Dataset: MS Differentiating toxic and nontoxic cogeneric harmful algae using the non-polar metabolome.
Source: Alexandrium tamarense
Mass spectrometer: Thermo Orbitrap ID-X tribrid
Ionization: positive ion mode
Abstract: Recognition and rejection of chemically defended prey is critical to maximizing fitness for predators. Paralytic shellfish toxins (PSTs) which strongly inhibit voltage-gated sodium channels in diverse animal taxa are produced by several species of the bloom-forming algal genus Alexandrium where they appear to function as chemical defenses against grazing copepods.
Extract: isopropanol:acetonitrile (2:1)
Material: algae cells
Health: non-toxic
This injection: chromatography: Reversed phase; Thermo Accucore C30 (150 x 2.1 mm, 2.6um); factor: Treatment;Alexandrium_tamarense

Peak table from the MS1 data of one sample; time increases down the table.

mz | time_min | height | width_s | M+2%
713.511 | 2.41 | 3.0e6 | 4 | 13
685.578 | 2.41 | 2.3e6 | 4 | -
703.588 | 2.41 | 2.2e6 | 3 | -
712.430 | 2.41 | 1.8e6 | 3 | -
674.463 | 2.41 | 1.7e6 | 3 | 11
374.307 | 2.41 | 1.5e6 | 4 | -
679.418 | 2.41 | 1.5e6 | 3 | -
992.594 | 2.41 | 1.5e6 | 3 | -
331.284 | 2.41 | 1.5e6 | 4 | -
427.195 | 2.41 | 1.4e6 | 4 | -
774.594 | 2.41 | 1.3e6 | 4 | -
683.543 | 2.41 | 1.2e6 | 2 | -
582.406 | 2.41 | 1.1e6 | 3 | -
712.515 | 2.41 | 1.0e6 | 4 | -
348.311 | 2.41 | 9.3e5 | 3 | -
779.549 | 2.41 | 9.3e5 | 2 | -
563.265 | 2.41 | 7.9e5 | 3 | -
862.583 | 2.41 | 7.4e5 | 4 | -
1360.070 | 2.41 | 7.0e5 | 3 | -
844.521 | 2.41 | 6.8e5 | 8 | -
841.542 | 2.41 | 5.4e5 | 6 | -
340.394 | 2.41 | 5.2e5 | 3 | -
707.503 | 2.41 | 5.1e5 | 3 | -
878.578 | 2.41 | 4.8e5 | 6 | -
798.500 | 2.41 | 4.6e5 | 2 | -
713.585 | 2.41 | 4.2e5 | 3 | -
669.547 | 2.41 | 4.2e5 | 3 | -
415.237 | 2.41 | 4.1e5 | 4 | -
854.577 | 2.41 | 3.3e5 | 5 | -
955.543 | 2.41 | 3.2e5 | 4 | -
738.515 | 2.41 | 3.2e5 | 4 | -
406.329 | 2.42 | 1.5e6 | 6 | -
830.542 | 2.42 | 1.1e6 | 4 | -
828.562 | 2.42 | 7.6e5 | 9 | -
829.477 | 2.42 | 6.7e5 | 5 | -
826.568 | 2.42 | 5.7e5 | 4 | -
860.567 | 2.42 | 4.3e5 | 4 | -
379.263 | 2.42 | 3.3e5 | 2 | -
954.539 | 2.42 | 3.3e5 | 7 | -
391.342 | 2.43 | 2.0e6 | 3 | -
940.651 | 2.43 | 1.8e6 | 4 | 19
828.526 | 2.43 | 1.6e6 | 4 | -
833.481 | 2.43 | 1.5e6 | 4 | -
846.536 | 2.43 | 1.0e6 | 4 | 20
838.583 | 2.43 | 9.7e5 | 4 | -
313.274 | 2.43 | 9.4e5 | 4 | -
735.523 | 2.43 | 7.9e5 | 3 | -
660.424 | 2.43 | 6.5e5 | 3 | -
373.311 | 2.43 | 3.6e5 | 3 | -
995.534 | 2.43 | 3.5e5 | 3 | -
582.458 | 2.43 | 3.2e5 | 2 | -
643.436 | 2.44 | 3.2e6 | 3 | -
686.542 | 2.44 | 3.1e6 | 3 | 11
628.195 | 2.44 | 2.1e6 | 3 | 39
730.568 | 2.44 | 1.9e6 | 3 | -
369.298 | 2.44 | 1.5e6 | 3 | -
880.594 | 2.44 | 1.0e6 | 3 | 93
691.497 | 2.44 | 1.0e6 | 2 | -
812.588 | 2.44 | 9.3e5 | 4 | -
565.404 | 2.44 | 8.3e5 | 3 | -
738.552 | 2.44 | 8.0e5 | 3 | -
990.578 | 2.44 | 6.8e5 | 4 | -
956.646 | 2.44 | 6.5e5 | 6 | -
643.397 | 2.44 | 6.1e5 | 8 | -
638.442 | 2.44 | 6.1e5 | 10 | -
740.552 | 2.44 | 5.9e5 | 4 | -
732.616 | 2.44 | 5.8e5 | 3 | -
654.437 | 2.44 | 5.5e5 | 4 | -
836.567 | 2.44 | 5.2e5 | 6 | -
885.569 | 2.44 | 4.0e5 | 8 | -
250.178 | 2.44 | 3.6e5 | 5 | -
659.392 | 2.44 | 3.6e5 | 7 | -
744.541 | 2.44 | 3.6e5 | 4 | -
702.494 | 2.44 | 3.4e5 | 4 | -
714.389 | 2.44 | 3.3e5 | 2 | -
347.316 | 2.45 | 3.1e6 | 3 | -
364.342 | 2.45 | 2.9e6 | 3 | -
932.601 | 2.45 | 2.8e6 | 3 | 31
937.557 | 2.45 | 2.6e6 | 3 | 28
228.196 | 2.45 | 1.2e6 | 8 | -
338.342 | 2.45 | 1.0e6 | 12 | -
829.542 | 2.45 | 8.0e5 | 3 | -
599.410 | 2.45 | 7.0e5 | 4 | -
647.471 | 2.45 | 6.8e5 | 3 | -
714.605 | 2.45 | 6.2e5 | 4 | -
831.545 | 2.45 | 5.8e5 | 5 | -
864.562 | 2.45 | 5.7e5 | 5 | -
782.542 | 2.45 | 4.9e5 | 3 | -
793.565 | 2.45 | 4.1e5 | 8 | -
836.471 | 2.45 | 3.8e5 | 7 | -
852.508 | 2.45 | 3.5e5 | 2 | -
226.180 | 2.45 | 3.3e5 | 6 | -
798.573 | 2.46 | 1.8e6 | 3 | -
774.552 | 2.46 | 1.2e6 | 4 | 17
766.526 | 2.46 | 9.4e5 | 3 | -
728.425 | 2.46 | 8.0e5 | 3 | -
392.373 | 2.46 | 7.4e5 | 4 | -
384.347 | 2.46 | 7.2e5 | 15 | -
641.381 | 2.46 | 7.0e5 | 3 | -
608.473 | 2.46 | 5.8e5 | 3 | -
636.426 | 2.46 | 5.6e5 | 3 | -
430.353 | 2.46 | 5.3e5 | 3 | -
706.432 | 2.46 | 4.3e5 | 2 | -
702.479 | 2.46 | 4.0e5 | 3 | -
582.407 | 2.46 | 3.3e5 | 3 | -
800.567 | 2.47 | 3.2e6 | 3 | -
303.289 | 2.47 | 7.8e5 | 2 | -
719.450 | 2.47 | 6.4e5 | 3 | -
960.633 | 2.47 | 6.3e5 | 4 | -
664.457 | 2.47 | 3.6e5 | 3 | -
901.623 | 2.47 | 3.6e5 | 3 | -
926.635 | 2.48 | 2.8e6 | 4 | 19
866.578 | 2.48 | 2.1e6 | 4 | 19
676.478 | 2.48 | 1.9e6 | 4 | 7
978.667 | 2.48 | 1.9e6 | 3 | 26
868.630 | 2.48 | 8.7e5 | 3 | -
696.526 | 2.48 | 8.3e5 | 3 | -
603.444 | 2.48 | 4.8e5 | 3 | -
746.520 | 2.48 | 4.2e5 | 6 | -
798.479 | 2.48 | 3.5e5 | 4 | -
664.479 | 2.49 | 2.7e6 | 3 | 7
742.526 | 2.49 | 1.9e6 | 3 | 12
704.510 | 2.49 | 1.3e6 | 3 | -
746.557 | 2.49 | 1.0e6 | 3 | -
681.434 | 2.49 | 8.8e5 | 4 | -
760.573 | 2.49 | 6.4e5 | 3 | -
714.494 | 2.49 | 4.8e5 | 4 | -
902.395 | 2.49 | 4.0e5 | 3 | -
918.631 | 2.49 | 3.6e5 | 3 | -
409.452 | 2.49 | 1.9e6 | 3 | -
713.462 | 2.49 | 6.9e5 | 3 | 102
844.437 | 2.49 | 4.6e5 | 4 | -
816.599 | 2.49 | 4.3e5 | 4 | -
559.418 | 2.49 | 3.8e5 | 3 | -
665.418 | 2.49 | 3.6e5 | 4 | -
760.536 | 2.50 | 1.3e6 | 3 | 27
688.494 | 2.50 | 8.0e5 | 5 | -
660.463 | 2.50 | 5.7e5 | 4 | -
700.479 | 2.50 | 4.6e5 | 4 | -
619.418 | 2.50 | 4.5e5 | 5 | 44
894.573 | 2.50 | 4.1e5 | 4 | -
431.384 | 2.51 | 2.8e6 | 7 | -
844.594 | 2.51 | 1.2e6 | 8 | -
652.500 | 2.51 | 1.1e6 | 3 | -
473.431 | 2.51 | 7.9e5 | 8 | -
566.463 | 2.51 | 6.2e5 | 3 | -
430.364 | 2.51 | 4.3e5 | 3 | -
756.541 | 2.52 | 1.8e6 | 3 | 16
862.604 | 2.52 | 1.3e6 | 16 | -
941.654 | 2.52 | 1.0e6 | 3 | -
784.476 | 2.52 | 9.5e5 | 3 | 21
515.392 | 2.52 | 6.3e5 | 4 | -
861.566 | 2.52 | 4.8e5 | 3 | -
346.311 | 2.52 | 4.4e5 | 3 | -
487.447 | 2.52 | 4.3e5 | 6 | -
244.191 | 2.52 | 4.0e5 | 8 | -
538.468 | 2.52 | 3.9e5 | 3 | -
566.408 | 2.52 | 3.6e5 | 7 | -
766.466 | 2.52 | 3.6e5 | 2 | -
768.541 | 2.52 | 3.5e5 | 3 | -
854.614 | 2.53 | 2.4e6 | 3 | 15
780.541 | 2.53 | 2.4e6 | 3 | -
625.425 | 2.53 | 1.8e6 | 5 | 11
752.510 | 2.53 | 1.0e6 | 3 | -
429.405 | 2.53 | 4.9e5 | 7 | -
749.439 | 2.53 | 4.3e5 | 4 | -
645.413 | 2.53 | 4.3e5 | 5 | -
728.510 | 2.54 | 2.9e6 | 4 | 11
500.374 | 2.54 | 8.1e5 | 4 | -
950.635 | 2.54 | 7.9e5 | 3 | 24
866.614 | 2.54 | 5.0e5 | 4 | -
860.625 | 2.54 | 4.8e5 | 3 | -
666.473 | 2.54 | 4.6e5 | 8 | -
1110.621 | 2.54 | 4.0e5 | 5 | -
836.544 | 2.54 | 3.8e5 | 8 | -
788.610 | 2.54 | 3.5e5 | 3 | -
816.562 | 2.54 | 3.5e5 | 3 | -
962.648 | 2.55 | 1.5e6 | 3 | -
471.366 | 2.55 | 1.2e6 | 4 | -
934.617 | 2.55 | 1.1e6 | 4 | 33
917.591 | 2.55 | 1.0e6 | 4 | 32
494.442 | 2.55 | 7.5e5 | 3 | -
449.384 | 2.55 | 3.9e5 | 3 | -
791.587 | 2.55 | 3.4e5 | 6 | -
608.473 | 2.56 | 7.4e5 | 3 | -
744.584 | 2.56 | 4.3e5 | 3 | -
386.327 | 2.56 | 3.6e5 | 4 | -
790.583 | 2.56 | 3.4e5 | 5 | -
835.606 | 2.56 | 3.3e5 | 9 | -
841.579 | 2.56 | 3.3e5 | 7 | -
891.559 | 2.56 | 3.2e5 | 3 | -
857.610 | 2.56 | 3.2e5 | 4 | -
714.446 | 2.57 | 3.1e6 | 3 | 7
312.326 | 2.57 | 1.7e6 | 4 | -
405.357 | 2.57 | 1.6e6 | 3 | -
450.415 | 2.57 | 1.0e6 | 3 | -
522.437 | 2.57 | 8.6e5 | 3 | -
882.609 | 2.57 | 6.7e5 | 4 | -
492.462 | 2.57 | 6.0e5 | 3 | -
628.473 | 2.57 | 6.0e5 | 3 | -
522.204 | 2.57 | 5.6e5 | 3 | -
934.553 | 2.57 | 4.4e5 | 3 | -
622.489 | 2.57 | 3.2e5 | 3 | -
830.578 | 2.58 | 3.0e6 | 5 | -
427.339 | 2.58 | 1.7e6 | 3 | -
802.477 | 2.58 | 1.6e6 | 4 | -
863.615 | 2.58 | 8.4e5 | 3 | 28
922.553 | 2.58 | 6.8e5 | 4 | -
640.457 | 2.58 | 5.6e5 | 7 | -
700.557 | 2.58 | 5.6e5 | 3 | -
881.648 | 2.58 | 3.5e5 | 4 | -
445.120 | 2.58 | 3.2e5 | 4 | -
848.588 | 2.59 | 2.2e6 | 4 | -
974.583 | 2.59 | 1.5e6 | 3 | -
834.610 | 2.59 | 1.0e6 | 4 | 14
702.494 | 2.59 | 7.7e5 | 3 | -
1004.719 | 2.59 | 7.3e5 | 4 | -
700.455 | 2.59 | 5.9e5 | 3 | -
833.481 | 2.59 | 4.5e5 | 4 | -
862.583 | 2.59 | 3.7e5 | 4 | -
1875.071 | 2.60 | 2.2e6 | 3 | 66
754.526 | 2.60 | 1.0e6 | 3 | -
822.529 | 2.60 | 7.3e5 | 10 | 42
311.237 | 2.60 | 7.0e5 | 4 | -
396.326 | 2.60 | 6.2e5 | 3 | -
605.420 | 2.60 | 5.6e5 | 3 | -
1880.026 | 2.60 | 5.6e5 | 3 | 80
792.563 | 2.60 | 5.5e5 | 3 | 83
902.578 | 2.60 | 4.4e5 | 4 | -
850.604 | 2.60 | 4.0e5 | 8 | -
642.473 | 2.60 | 3.6e5 | 4 | -
1016.631 | 2.60 | 3.5e5 | 4 | -
776.567 | 2.60 | 1.4e6 | 7 | 11
578.406 | 2.60 | 1.3e6 | 3 | -
834.600 | 2.60 | 1.0e6 | 4 | -
656.531 | 2.60 | 9.1e5 | 3 | -
972.549 | 2.60 | 6.6e5 | 4 | 18
850.529 | 2.60 | 5.3e5 | 3 | -
990.666 | 2.60 | 5.1e5 | 3 | -
774.552 | 2.60 | 4.5e5 | 7 | -
828.584 | 2.60 | 4.4e5 | 2 | -
912.620 | 2.60 | 4.3e5 | 3 | -
850.595 | 2.60 | 3.5e5 | 4 | -
1019.495 | 2.60 | 3.4e5 | 4 | -
378.358 | 2.61 | 3.1e6 | 3 | -
826.604 | 2.61 | 1.7e6 | 3 | -
361.331 | 2.61 | 1.7e6 | 3 | -
828.547 | 2.61 | 1.3e6 | 3 | -
678.494 | 2.61 | 1.2e6 | 4 | -
383.313 | 2.61 | 8.0e5 | 4 | -
406.389 | 2.61 | 7.7e5 | 3 | -
802.547 | 2.61 | 7.5e5 | 5 | -
546.437 | 2.61 | 7.4e5 | 3 | -
1018.698 | 2.61 | 5.5e5 | 3 | -
564.447 | 2.61 | 4.3e5 | 2 | -
804.526 | 2.61 | 4.1e5 | 2 | -
762.588 | 2.61 | 3.8e5 | 2 | -
769.507 | 2.61 | 3.6e5 | 3 | -
448.436 | 2.61 | 3.5e5 | 3 | -
436.342 | 2.62 | 2.2e6 | 3 | -
478.389 | 2.62 | 1.2e6 | 3 | -
492.405 | 2.62 | 7.1e5 | 3 | -
780.599 | 2.62 | 7.0e5 | 3 | -
896.556 | 2.62 | 6.3e5 | 4 | -
414.442 | 2.62 | 5.9e5 | 2 | -
706.526 | 2.62 | 5.5e5 | 3 | -
643.436 | 2.62 | 5.0e5 | 4 | -
450.379 | 2.62 | 4.6e5 | 4 | -
767.509 | 2.62 | 4.1e5 | 3 | -
749.797 | 2.62 | 4.0e5 | 2 | -
748.572 | 2.62 | 3.2e5 | 3 | -
363.335 | 2.63 | 2.0e6 | 3 | -
413.266 | 2.63 | 1.5e6 | 3 | -
478.410 | 2.63 | 1.2e6 | 3 | -
455.334 | 2.63 | 1.2e6 | 3 | -
385.390 | 2.63 | 9.7e5 | 3 | -
612.505 | 2.63 | 8.9e5 | 3 | -
753.612 | 2.63 | 8.7e5 | 2 | -
848.513 | 2.63 | 6.5e5 | 2 | -
826.531 | 2.63 | 4.9e5 | 3 | -
393.298 | 2.63 | 4.8e5 | 2 | -
683.450 | 2.63 | 4.7e5 | 4 | -
745.559 | 2.63 | 3.6e5 | 3 | -
681.495 | 2.63 | 3.6e5 | 3 | -
703.680 | 2.64 | 1.3e6 | 2 | -
704.510 | 2.64 | 1.3e6 | 4 | -
1878.085 | 2.64 | 8.3e5 | 4 | -
702.214 | 2.64 | 8.0e5 | 4 | -
877.543 | 2.64 | 8.0e5 | 4 | -
342.350 | 2.64 | 6.9e5 | 3 | -
789.636 | 2.64 | 6.9e5 | 3 | -
798.588 | 2.64 | 5.3e5 | 8 | -
317.305 | 2.64 | 5.2e5 | 3 | -
726.494 | 2.64 | 3.8e5 | 5 | -
988.687 | 2.64 | 3.7e5 | 4 | -
842.563 | 2.64 | 3.5e5 | 5 | -
812.605 | 2.64 | 3.5e5 | 7 | -
958.616 | 2.64 | 3.4e5 | 2 | -
883.553 | 2.64 | 3.2e5 | 5 | -
804.562 | 2.65 | 1.9e6 | 6 | -
869.574 | 2.65 | 1.1e6 | 14 | 33
922.560 | 2.65 | 8.8e5 | 9 | -
568.478 | 2.65 | 8.8e5 | 3 | -
734.469 | 2.65 | 7.7e5 | 4 | -
880.594 | 2.65 | 7.2e5 | 3 | -
770.493 | 2.65 | 3.3e5 | 7 | -
607.436 | 2.66 | 1.4e6 | 5 | -
1032.662 | 2.66 | 1.1e6 | 4 | -
1884.057 | 2.66 | 9.0e5 | 6 | -
1051.828 | 2.66 | 8.0e5 | 2 | -
756.541 | 2.66 | 6.3e5 | 6 | -
940.316 | 2.66 | 4.3e5 | 5 | -
956.930 | 2.66 | 3.6e5 | 4 | -
790.574 | 2.67 | 1.2e6 | 4 | -
1879.604 | 2.67 | 1.2e6 | 3 | 32
333.242 | 2.67 | 8.3e5 | 4 | -
931.542 | 2.67 | 6.4e5 | 3 | -
882.549 | 2.67 | 5.0e5 | 5 | -
756.525 | 2.67 | 4.8e5 | 4 | -
853.579 | 2.67 | 4.2e5 | 4 | -
1022.693 | 2.67 | 3.9e5 | 3 | -
844.578 | 2.67 | 3.2e5 | 3 | -
990.703 | 2.68 | 2.7e6 | 4 | 22
733.465 | 2.68 | 1.3e6 | 6 | -
1018.646 | 2.68 | 1.2e6 | 4 | 31
875.584 | 2.68 | 7.7e5 | 3 | -
769.489 | 2.68 | 6.7e5 | 5 | -
755.521 | 2.68 | 5.9e5 | 4 | -
923.564 | 2.68 | 5.1e5 | 5 | -
891.608 | 2.68 | 4.3e5 | 6 | -
976.599 | 2.69 | 3.1e6 | 5 | 23
808.572 | 2.69 | 2.1e6 | 2 | -
868.570 | 2.69 | 1.8e6 | 6 | -
768.541 | 2.69 | 1.0e6 | 3 | -
524.452 | 2.69 | 9.3e5 | 3 | -
173.449 | 2.69 | 7.3e5 | 2 | -
884.565 | 2.69 | 6.0e5 | 5 | -
816.563 | 2.69 | 5.1e5 | 6 | -
870.577 | 2.69 | 4.4e5 | 6 | -
750.552 | 2.69 | 3.5e5 | 4 | -
787.519 | 2.69 | 3.4e5 | 6 | -
976.651 | 2.70 | 1.4e6 | 3 | -
780.541 | 2.70 | 1.0e6 | 3 | 18
1709.011 | 2.70 | 9.7e5 | 3 | 57
922.605 | 2.70 | 8.8e5 | 4 | -
656.509 | 2.70 | 8.0e5 | 2 | -
690.473 | 2.70 | 7.0e5 | 5 | -
708.484 | 2.70 | 4.7e5 | 9 | -
969.497 | 2.70 | 3.6e5 | 5 | -
1803.073 | 2.70 | 3.4e5 | 3 | -
368.425 | 2.71 | 2.2e6 | 4 | -
840.620 | 2.71 | 1.1e6 | 3 | -
900.599 | 2.71 | 8.5e5 | 6 | -
593.441 | 2.71 | 7.6e5 | 4 | -
974.564 | 2.71 | 6.8e5 | 6 | 30
1886.064 | 2.71 | 5.9e5 | 6 | -
582.407 | 2.71 | 4.7e5 | 4 | -
655.489 | 2.71 | 4.2e5 | 2 | -
660.484 | 2.71 | 3.9e5 | 4 | -
632.473 | 2.71 | 3.8e5 | 2 | -
638.520 | 2.71 | 3.5e5 | 2 | -
800.604 | 2.71 | 3.3e5 | 6 | -
820.573 | 2.71 | 2.7e6 | 3 | 18
770.557 | 2.71 | 2.0e6 | 3 | -
633.434 | 2.71 | 1.9e6 | 4 | -
800.567 | 2.71 | 1.6e6 | 3 | -
1004.682 | 2.71 | 1.2e6 | 4 | 39
656.510 | 2.71 | 1.1e6 | 2 | -
698.557 | 2.71 | 8.7e5 | 3 | -
712.572 | 2.71 | 6.4e5 | 3 | -
259.190 | 2.71 | 5.3e5 | 6 | -
724.557 | 2.71 | 5.2e5 | 4 | -
1020.713 | 2.71 | 4.7e5 | 3 | -
611.452 | 2.71 | 4.0e5 | 4 | -
654.494 | 2.71 | 3.7e5 | 7 | -
436.342 | 2.72 | 2.7e6 | 3 | -
416.373 | 2.72 | 2.2e6 | 3 | -
393.298 | 2.72 | 2.0e6 | 4 | -
478.389 | 2.72 | 1.2e6 | 3 | -
810.573 | 2.72 | 9.3e5 | 4 | -
565.404 | 2.72 | 9.0e5 | 4 | -
944.602 | 2.72 | 7.5e5 | 3 | -
480.426 | 2.72 | 7.3e5 | 3 | -
492.405 | 2.72 | 7.0e5 | 3 | -
458.420 | 2.72 | 6.6e5 | 3 | -
279.159 | 2.72 | 6.0e5 | 6 | -
783.575 | 2.72 | 3.9e5 | 3 | -
697.444 | 2.72 | 3.6e5 | 4 | -
472.436 | 2.72 | 3.5e5 | 4 | -
625.425 | 2.73 | 2.2e6 | 4 | 11
434.384 | 2.73 | 8.8e5 | 3 | -
1276.705 | 2.73 | 5.9e5 | 4 | 43
642.473 | 2.73 | 4.9e5 | 4 | -
1080.798 | 2.73 | 3.7e5 | 3 | -
644.489 | 2.73 | 3.6e5 | 8 | -
643.293 | 2.74 | 2.4e6 | 2 | -
708.416 | 2.74 | 2.3e6 | 3 | -
795.518 | 2.74 | 2.2e6 | 3 | -
722.431 | 2.74 | 2.1e6 | 3 | -
666.368 | 2.74 | 1.6e6 | 2 | -
